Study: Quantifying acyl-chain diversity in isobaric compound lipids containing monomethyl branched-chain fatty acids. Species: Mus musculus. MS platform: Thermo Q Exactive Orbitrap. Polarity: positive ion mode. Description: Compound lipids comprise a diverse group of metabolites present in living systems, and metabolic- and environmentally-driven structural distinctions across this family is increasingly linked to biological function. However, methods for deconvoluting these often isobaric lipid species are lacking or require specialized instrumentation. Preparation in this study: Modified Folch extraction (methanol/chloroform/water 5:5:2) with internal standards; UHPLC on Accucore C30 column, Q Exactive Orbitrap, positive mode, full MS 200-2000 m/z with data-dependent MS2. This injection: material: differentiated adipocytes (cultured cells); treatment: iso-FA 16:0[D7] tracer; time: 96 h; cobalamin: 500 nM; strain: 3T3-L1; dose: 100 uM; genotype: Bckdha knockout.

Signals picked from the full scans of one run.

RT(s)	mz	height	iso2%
1239	796.6210	2.2e6	-
1239	817.6417	1.7e6	-
1239	515.4123	1.6e6	-
1239	711.5975	8.6e5	-
1239	755.5747	7.8e5	-
1239	560.4705	7.0e5	-
1239	570.5080	7.0e5	-
1239	634.5399	6.7e5	13
1239	790.5597	6.1e5	96
1239	537.3947	5.6e5	-
1239	641.5840	4.3e5	-
1239	639.4954	3.8e5	-
1239	530.5155	3.7e5	-
1239	794.6541	3.2e5	-
1239	818.6023	3.0e5	-
1240	568.5657	2.0e6	9
1240	764.6403	6.2e5	20
1240	732.5892	5.5e5	-
1240	465.3572	5.4e5	-
1240	850.5716	3.5e5	-
1240	758.6045	3.2e5	-
1241	556.5311	3.6e6	8
1241	732.5531	1.3e6	-
1241	741.5625	8.4e5	-
1241	574.5415	6.2e5	-
1242	320.3171	1.7e6	-
1242	311.2575	1.7e6	-
1242	619.5997	6.6e5	-
1242	676.5269	5.9e5	-
1242	667.5992	5.5e5	-
1242	986.8015	3.8e5	22
1243	724.5247	1.9e6	-
1243	612.4976	9.7e5	-
1243	750.5373	9.0e5	-
1243	561.5237	3.4e5	-
1243	1170.0593	3.4e5	-
1243	777.6125	1.6e6	10
1243	803.6634	3.0e5	-
1244	758.2214	1.9e6	63
1244	650.5351	1.1e6	-
